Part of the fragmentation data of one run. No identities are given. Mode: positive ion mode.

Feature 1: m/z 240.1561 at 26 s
    125.0032 [8]
    136.0772 [4]
    149.0216 [36]
    158.0900 [2]
    177.0614 [8]
    180.0972 [100]
    180.9777 [47]
    223.1546 [6]
    240.1571 [88]

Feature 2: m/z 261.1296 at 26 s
    98.9759 [17]
    98.9878 [3]
    99.9767 [4]
    104.9926 [2]
    140.0034 [4]
    140.9572 [3]
    141.0016 [1]
    158.9962 [8]
    159.9927 [4]
    179.0662 [2]
    220.0671 [7]
    226.1532 [1]
    261.1287 [100]

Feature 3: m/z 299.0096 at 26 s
    96.9496 [10]
    105.0258 [4]
    123.0409 [6]
    128.9536 [4]
    130.9376 [44]
    135.0041 [100]
    153.0162 [4]
    180.9760 [23]
    187.0000 [24]
    217.0749 [6]
    217.0852 [30]
    217.1063 [36]
    239.0202 [11]
    243.0638 [19]
    258.0862 [19]
    271.0807 [6]
    299.0074 [41]

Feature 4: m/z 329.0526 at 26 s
    104.9911 [15]
    149.0246 [2]
    164.9203 [14]
    186.9936 [5]
    212.1223 [2]
    216.0614 [5]
    246.9241 [11]
    247.0010 [38]
    247.0258 [7]
    247.0938 [6]
    247.1207 [2]
    262.9815 [7]
    268.9957 [3]
    312.2228 [3]
    329.0537 [100]

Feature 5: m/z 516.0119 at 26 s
    104.9932 [8]
    105.9957 [6]
    186.9939 [60]
    187.9974 [36]
    262.9835 [5]
    268.9929 [26]
    269.0052 [37]
    269.9999 [77]
    327.2502 [5]
    344.9717 [3]
    350.9941 [11]
    352.0129 [11]
    355.2865 [11]
    410.1704 [9]
    433.0007 [27]
    433.9875 [16]
    434.0053 [28]
    516.0085 [100]

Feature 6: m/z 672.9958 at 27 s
    262.9805 [30]
    268.9969 [3]
    344.9865 [100]
    426.9841 [18]
    508.9900 [69]
    590.9774 [5]
    591.0059 [3]
    672.9997 [50]

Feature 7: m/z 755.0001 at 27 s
    262.9825 [24]
    268.9946 [6]
    344.9641 [8]
    344.9889 [74]
    426.9965 [44]
    508.9954 [63]
    590.9990 [100]
    676.8666 [6]
    692.8900 [4]
    694.8723 [9]
    755.0016 [57]

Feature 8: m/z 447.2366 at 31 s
    59.0624 [28]
    60.0635 [6]
    105.0681 [2]
    106.0697 [1]
    129.0529 [1]
    387.1654 [1]
    387.1849 [1]
    388.1676 [2]
    430.1199 [2]
    430.1855 [3]
    447.2395 [100]

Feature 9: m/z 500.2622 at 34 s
    57.0361 [4]
    59.0519 [13]
    105.0696 [22]
    114.0665 [71]
    114.0900 [8]
    114.1011 [5]
    115.0755 [4]
    117.0910 [15]
    121.0650 [12]
    175.1326 [22]
    233.1740 [13]
    267.1211 [16]
    291.2168 [9]
    349.2549 [7]
    369.1665 [10]
    374.9635 [7]
    387.1792 [86]
    483.3542 [100]

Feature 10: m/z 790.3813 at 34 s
    105.0702 [6]
    121.0651 [4]
    267.1222 [9]
    387.1801 [100]
    404.2049 [60]
    790.3791 [17]

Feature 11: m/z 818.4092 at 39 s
    105.0696 [2]
    119.0852 [12]
    121.0667 [2]
    135.0795 [3]
    267.1186 [4]
    281.1356 [6]
    387.1790 [25]
    404.2079 [16]
    415.2116 [100]
    432.2363 [57]
    818.4088 [27]

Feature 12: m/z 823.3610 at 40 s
    409.1613 [31]
    437.1933 [100]
    823.3664 [32]

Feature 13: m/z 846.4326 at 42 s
    119.0852 [13]
    135.0807 [3]
    281.1388 [6]
    415.2125 [100]
    432.2383 [50]
    846.4417 [27]

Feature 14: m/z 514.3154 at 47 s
    83.0837 [1]
    100.1122 [17]
    113.0566 [1]
    119.0847 [11]
    133.0856 [2]
    135.0783 [2]
    147.0643 [1]
    219.0747 [1]
    281.1357 [3]
    295.1709 [1]
    329.2155 [1]
    409.9004 [2]
    415.2087 [14]
    435.9131 [1]
    453.8838 [2]
    454.1528 [3]
    495.9773 [1]
    514.3141 [100]

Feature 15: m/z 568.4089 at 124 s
    104.1073 [3]
    184.0727 [16]
    492.3440 [7]
    510.3548 [100]
    568.4080 [10]

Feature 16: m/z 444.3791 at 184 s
    59.0621 [81]
    102.1277 [6]
    132.1343 [6]
    165.0973 [6]
    177.1112 [8]
    209.1155 [6]
    233.1882 [9]
    277.2172 [7]
    309.2116 [9]
    310.2132 [56]
    315.1800 [29]
    328.2253 [12]
    339.9934 [7]
    384.2357 [9]
    384.2552 [13]
    427.3040 [40]
    427.3401 [5]
    444.3802 [100]

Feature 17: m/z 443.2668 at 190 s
    309.2111 [100]
    327.2186 [26]
    383.2436 [12]
    443.2657 [79]

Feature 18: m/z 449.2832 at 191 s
    59.0625 [75]
    104.9895 [12]
    367.2848 [100]
    389.0303 [5]
    389.2539 [36]
    389.2766 [8]

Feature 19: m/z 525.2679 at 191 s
    180.9723 [3]
    213.0080 [3]
    367.2863 [6]
    391.2078 [19]
    405.2258 [4]
    421.0065 [3]
    451.2202 [2]
    465.2491 [100]
    525.2713 [33]

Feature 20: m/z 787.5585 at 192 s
    309.2119 [26]
    327.2159 [4]
    383.2477 [14]
    401.2599 [5]
    443.2690 [89]
    635.4735 [6]
    635.4951 [7]
    653.4988 [6]
    727.5361 [31]
    787.5558 [100]

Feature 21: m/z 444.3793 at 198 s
    59.0629 [67]
    102.1291 [4]
    121.0647 [4]
    133.0862 [5]
    309.2083 [40]
    310.2128 [100]
    315.1881 [19]
    321.2438 [5]
    327.2222 [8]
    328.2245 [31]
    339.0047 [7]
    384.2455 [20]
    384.2645 [4]
    409.1996 [4]
    427.2997 [14]
    427.3090 [9]
    442.8405 [3]
    444.3754 [95]

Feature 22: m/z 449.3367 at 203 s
    59.0620 [100]
    367.2828 [14]
    389.2640 [10]
    449.3379 [97]

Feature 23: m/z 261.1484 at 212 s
    54.9880 [3]
    98.9756 [100]
    99.9791 [28]
    116.9836 [4]
    140.0015 [18]
    141.0059 [17]
    141.0382 [5]
    142.0385 [5]
    158.9954 [32]
    159.0320 [14]
    159.9991 [29]
    160.0355 [22]
    177.0075 [3]
    178.0108 [3]
    200.0241 [4]
    201.0259 [11]
    201.0601 [14]
    220.0566 [4]

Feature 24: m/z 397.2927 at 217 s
    88.1140 [1]
    155.0315 [19]
    173.0417 [28]
    216.9513 [5]
    256.9620 [11]
    274.9751 [2]
    285.1684 [25]
    303.1744 [4]
    323.2246 [1]
    338.9569 [1]
    397.2935 [100]

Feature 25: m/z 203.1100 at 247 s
    82.9982 [74]
    95.0616 [12]
    96.0691 [13]
    101.0085 [100]
    109.0769 [8]
    119.0175 [7]
    125.0264 [9]
    125.0701 [51]
    143.0202 [37]
    143.0337 [7]
    143.0557 [74]
    155.0819 [27]
    161.0300 [9]
    161.0658 [21]
    161.0956 [22]
    161.9663 [7]
    167.0820 [51]
    185.0915 [33]

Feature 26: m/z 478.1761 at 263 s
    88.1129 [100]
    207.0324 [4]
    221.0851 [5]
    223.0639 [6]
    266.9999 [7]
    281.0518 [17]
    297.0825 [9]
    355.0703 [21]
    371.1028 [25]
    478.1794 [5]

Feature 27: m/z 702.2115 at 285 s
    207.0319 [3]
    223.0634 [15]
    266.9981 [11]
    281.0513 [18]
    297.0821 [11]
    315.0937 [3]
    341.0182 [27]
    355.0702 [66]
    359.0277 [2]
    371.1011 [59]
    429.0883 [41]
    445.1203 [42]
    463.1331 [1]
    503.1113 [2]
    519.1387 [4]
    651.1432 [2]
    667.1771 [16]
    702.2134 [100]

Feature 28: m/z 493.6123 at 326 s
    60.0430 [2]
    60.0823 [3]
    102.1282 [100]
    103.0874 [2]
    103.1313 [28]
    250.1742 [4]
    251.0442 [4]
    252.0523 [5]
    307.1092 [3]
    308.1098 [7]
    326.2247 [2]
    363.1659 [10]
    364.1761 [13]
    419.2388 [3]
    420.2368 [10]
    476.2970 [18]

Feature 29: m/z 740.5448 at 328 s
    88.1132 [17]
    350.3336 [2]
    350.3496 [7]
    391.2784 [1]
    413.2510 [1]
    414.2726 [1]
    444.7718 [1]
    600.7642 [1]
    653.4332 [1]
    681.4879 [2]
    740.5479 [100]

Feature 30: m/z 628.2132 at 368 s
    207.0298 [6]
    225.0585 [12]
    266.9977 [10]
    268.9911 [9]
    281.0497 [19]
    283.0588 [13]
    299.0760 [6]
    343.0237 [18]
    355.0708 [32]
    356.0744 [14]
    357.0670 [41]
    371.1007 [41]
    373.0988 [44]
    431.0871 [13]
    445.1092 [7]
    445.1334 [7]
    447.1099 [17]
    628.2086 [100]

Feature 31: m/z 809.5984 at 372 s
    59.0614 [5]
    392.2855 [1]
    452.2231 [2]
    538.2543 [1]
    579.5109 [3]
    579.5392 [5]
    722.4523 [2]
    722.4800 [13]
    809.6005 [100]

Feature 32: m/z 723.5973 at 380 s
    510.5214 [2]
    516.5099 [2]
    534.5244 [1]
    540.5305 [12]
    664.5223 [25]
    723.5963 [100]

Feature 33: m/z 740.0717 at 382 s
    146.9816 [2]
    516.5183 [2]
    556.5062 [71]
    557.5091 [20]
    680.4974 [100]
    681.5015 [32]
    740.0777 [12]

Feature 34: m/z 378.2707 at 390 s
    98.9799 [3]
    118.9229 [4]
    136.9316 [3]
    162.9462 [20]
    184.0738 [3]
    222.0199 [2]
    240.0314 [2]
    255.9802 [9]
    256.9640 [32]
    257.9688 [39]
    264.2701 [12]
    274.9711 [3]
    275.9801 [5]
    297.0195 [2]
    318.0267 [2]
    361.1059 [3]
    369.2693 [31]
    378.2722 [100]

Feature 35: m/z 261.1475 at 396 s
    54.9863 [12]
    56.9647 [2]
    56.9741 [4]
    98.9748 [100]
    99.9794 [24]
    140.0023 [29]
    141.0034 [15]
    142.0368 [4]
    158.9957 [25]
    159.0072 [4]
    159.0346 [28]
    159.9996 [29]
    160.0342 [24]
    177.0061 [4]
    201.0212 [18]
    201.0615 [11]
    220.0190 [7]

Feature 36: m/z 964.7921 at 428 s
    413.2660 [20]
    574.5160 [100]
    964.7862 [42]

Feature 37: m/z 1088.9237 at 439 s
    537.3939 [100]
    574.5162 [18]
    1088.9125 [42]

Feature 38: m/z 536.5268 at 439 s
    182.1440 [2]
    252.2658 [4]
    253.2709 [4]
    264.2705 [22]
    265.2713 [41]
    266.2795 [23]
    271.2785 [3]
    281.0456 [10]
    283.2803 [4]
    284.2904 [4]
    299.0637 [3]
    333.2107 [2]
    363.1671 [3]
    399.0441 [1]
    518.5207 [5]
    519.1449 [9]
    519.4150 [9]
    536.5282 [100]

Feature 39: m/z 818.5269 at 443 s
    432.2175 [4]
    445.2010 [6]
    488.2422 [4]
    506.2468 [3]
    715.4591 [22]
    758.4998 [100]
    776.5146 [9]
    818.5226 [34]

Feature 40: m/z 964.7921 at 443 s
    413.2658 [17]
    574.5151 [100]
    964.7945 [36]

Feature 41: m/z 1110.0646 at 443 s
    540.5157 [2]
    557.5371 [2]
    558.5443 [90]
    574.5151 [2]
    699.4802 [3]
    742.4934 [3]
    742.5232 [11]
    742.5605 [5]
    1110.0718 [100]

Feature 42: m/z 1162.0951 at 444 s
    59.0614 [2]
    59.0690 [4]
    610.5650 [17]
    610.5920 [100]
    1130.2454 [46]
    1130.7725 [93]
    1131.2854 [46]
    1132.2418 [32]
    1162.0822 [9]

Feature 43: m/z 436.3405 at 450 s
    57.0727 [12]
    71.0852 [3]
    149.0247 [99]
    167.0345 [28]
    275.1693 [30]
    313.8823 [5]
    391.2897 [20]
    419.3203 [44]
    436.3420 [100]

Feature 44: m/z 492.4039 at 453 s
    102.1283 [100]
    251.0469 [9]
    307.1089 [14]
    363.1723 [30]
    369.0157 [3]
    411.0953 [2]
    419.2399 [11]
    475.2962 [34]
    492.4041 [28]

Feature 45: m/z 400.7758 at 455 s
    88.1132 [5]
    163.0116 [2]
    309.2109 [100]
    311.2934 [6]

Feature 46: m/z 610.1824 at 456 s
    73.0496 [1]
    147.0639 [2]
    221.0837 [11]
    266.9977 [12]
    281.0523 [11]
    285.0119 [3]
    299.0656 [1]
    326.9640 [4]
    355.0687 [54]
    371.0998 [4]
    400.9813 [7]
    415.0390 [5]
    489.0410 [1]
    577.1251 [2]
    610.1824 [100]

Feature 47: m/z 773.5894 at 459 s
    111.0923 [5]
    146.9813 [3]
    184.0746 [23]
    492.3481 [5]
    579.5310 [8]
    601.5212 [7]
    725.4903 [5]
    725.5106 [9]
    762.5974 [100]
    763.6054 [2]
    773.5863 [22]

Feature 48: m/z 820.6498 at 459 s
    184.0730 [14]
    762.6002 [100]
    820.6530 [17]

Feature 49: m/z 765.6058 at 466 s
    102.1292 [1]
    184.0737 [13]
    185.0768 [5]
    186.0780 [4]
    187.0809 [1]
    579.5358 [2]
    580.5383 [15]
    765.6081 [100]

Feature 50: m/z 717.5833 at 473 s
    86.0987 [1]
    184.0720 [38]
    356.9782 [2]
    357.9776 [2]
    717.5848 [100]

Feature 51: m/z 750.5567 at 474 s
    88.1127 [10]
    413.2641 [1]
    607.5308 [1]
    607.5770 [1]
    608.5677 [3]
    609.5657 [13]
    690.8769 [1]
    748.1462 [2]
    750.5599 [100]

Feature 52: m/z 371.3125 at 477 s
    57.0729 [6]
    59.0622 [100]
    101.0617 [12]
    111.0447 [4]
    129.0589 [36]
    147.0683 [5]
    222.9886 [6]
    266.9989 [3]
    268.9848 [13]
    274.8788 [10]
    354.2174 [15]
    355.0759 [28]
    371.3122 [26]

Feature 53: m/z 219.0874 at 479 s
    54.9884 [4]
    56.9671 [2]
    71.9536 [4]
    98.9755 [100]
    99.9797 [3]
    116.9875 [3]
    158.9970 [29]
    159.0321 [23]
    177.0096 [2]
    177.0424 [4]
    219.0853 [3]

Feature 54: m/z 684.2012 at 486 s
    73.0492 [1]
    147.0643 [2]
    207.0341 [2]
    221.0842 [5]
    223.0693 [1]
    225.0372 [1]
    239.0930 [1]
    267.0013 [3]
    281.0506 [4]
    295.1058 [1]
    324.9868 [1]
    341.0182 [18]
    355.0699 [13]
    359.0295 [1]
    400.9865 [1]
    429.0901 [31]
    489.0454 [1]
    684.2021 [100]

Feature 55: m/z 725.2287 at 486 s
    59.0631 [13]
    59.0709 [2]
    335.1302 [7]
    725.2216 [100]

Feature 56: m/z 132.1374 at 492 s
    58.0654 [5]
    58.0684 [6]
    58.0750 [6]
    86.0976 [75]
    115.1352 [5]
    132.1383 [100]

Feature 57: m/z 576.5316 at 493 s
    59.0606 [1]
    413.2832 [9]
    559.3719 [30]
    576.5286 [100]

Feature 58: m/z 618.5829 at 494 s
    88.0767 [6]
    88.1133 [100]
    102.1300 [4]
    228.2659 [16]
    577.3429 [2]
    618.5768 [76]

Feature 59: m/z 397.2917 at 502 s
    155.0322 [30]
    173.0388 [44]
    216.9418 [12]
    232.9592 [4]
    256.9620 [30]
    276.9197 [13]
    285.1674 [31]
    397.2913 [100]

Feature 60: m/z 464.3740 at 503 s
    73.0832 [1]
    74.0728 [2]
    74.0979 [58]
    85.1028 [3]
    88.1125 [11]
    149.0219 [11]
    171.1392 [19]
    223.0631 [7]
    341.0179 [3]
    342.0259 [2]
    343.0208 [14]
    429.0860 [3]
    435.3255 [11]
    447.1184 [15]
    447.3351 [23]
    464.3683 [100]

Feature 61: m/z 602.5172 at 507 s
    88.0759 [3]
    88.1130 [92]
    212.1163 [70]
    414.2707 [6]
    525.2154 [15]
    602.5170 [100]

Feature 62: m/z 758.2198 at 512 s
    147.0650 [2]
    207.0327 [2]
    221.0841 [4]
    266.9975 [1]
    281.0514 [19]
    295.1053 [1]
    299.0611 [2]
    326.9669 [2]
    341.0176 [10]
    355.0705 [7]
    359.0261 [1]
    415.0374 [6]
    429.0873 [12]
    475.0118 [1]
    503.1060 [15]
    758.2228 [100]

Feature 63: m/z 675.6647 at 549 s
    360.3523 [30]
    640.6274 [100]
    658.6379 [2]
    675.6644 [11]

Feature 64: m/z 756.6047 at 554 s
    337.2408 [23]
    355.2498 [4]
    397.2933 [3]
    416.3144 [1]
    696.5797 [45]
    714.5827 [1]
    714.6058 [1]
    756.6058 [100]

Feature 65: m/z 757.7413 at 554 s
    83.0865 [2]
    100.1132 [12]
    337.2402 [39]
    338.2443 [27]
    355.2565 [8]
    356.2630 [3]
    397.3011 [4]
    398.2932 [2]
    416.3079 [2]
    417.3077 [3]
    637.5413 [3]
    696.5928 [12]
    697.5867 [100]
    757.7371 [40]

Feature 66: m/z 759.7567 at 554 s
    60.0855 [3]
    100.1109 [5]
    102.1285 [100]
    337.2281 [5]
    337.2427 [11]
    338.2431 [4]
    339.2397 [5]
    340.2408 [3]
    696.5674 [3]
    696.5947 [12]
    697.5754 [5]
    697.5996 [16]
    699.5640 [8]
    699.5890 [4]
    759.7562 [86]

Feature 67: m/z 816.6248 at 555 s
    337.2418 [12]
    355.2509 [2]
    397.2924 [2]
    696.5833 [29]
    756.6052 [100]
    757.6061 [6]
    816.6341 [3]

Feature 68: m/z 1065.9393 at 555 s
    149.0232 [15]
    167.0338 [4]
    261.1492 [4]
    279.1588 [7]
    360.3514 [4]
    391.2844 [100]
    408.3111 [4]
    640.6274 [78]
    658.6334 [4]
    675.6638 [27]
    1065.9380 [24]

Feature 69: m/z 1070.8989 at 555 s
    413.2657 [100]
    680.6198 [98]
    1070.8927 [76]

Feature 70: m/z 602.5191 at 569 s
    88.1130 [53]
    212.1189 [37]
    483.3515 [4]
    602.5140 [100]

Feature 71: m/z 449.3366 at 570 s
    59.0625 [100]
    449.3412 [98]

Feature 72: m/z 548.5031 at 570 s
    107.0458 [9]
    107.0541 [7]
    147.0859 [3]
    149.0583 [59]
    163.1124 [13]
    167.0672 [16]
    205.1172 [9]
    317.1086 [11]
    414.2613 [13]
    419.3515 [87]
    475.3950 [18]
    475.4198 [100]
    489.2430 [19]
    531.4109 [32]

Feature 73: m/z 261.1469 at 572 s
    54.9880 [3]
    56.9641 [2]
    82.9947 [4]
    98.9752 [100]
    99.9802 [44]
    102.9672 [5]
    139.9983 [52]
    141.0072 [18]
    141.0447 [18]
    158.0071 [14]
    158.9951 [48]
    159.0322 [57]
    159.9977 [39]
    160.0364 [33]
    200.0574 [7]
    201.0237 [19]
    220.0574 [9]
    261.1469 [17]

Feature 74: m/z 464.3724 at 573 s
    74.0981 [100]
    88.1144 [8]
    147.0689 [4]
    149.0248 [15]
    171.1313 [3]
    171.1375 [9]
    207.0337 [9]
    223.0663 [9]
    327.0363 [7]
    341.0185 [9]
    343.0049 [8]
    417.3095 [6]
    447.1209 [19]
    447.3560 [26]

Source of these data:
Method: positive mode
Material: lipid standards
Run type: standard
Title: Metabolomics Workbench ST000669 - GNPS - Characterization of Retinal Exudates in Coats Disease - lipid profile
MassIVE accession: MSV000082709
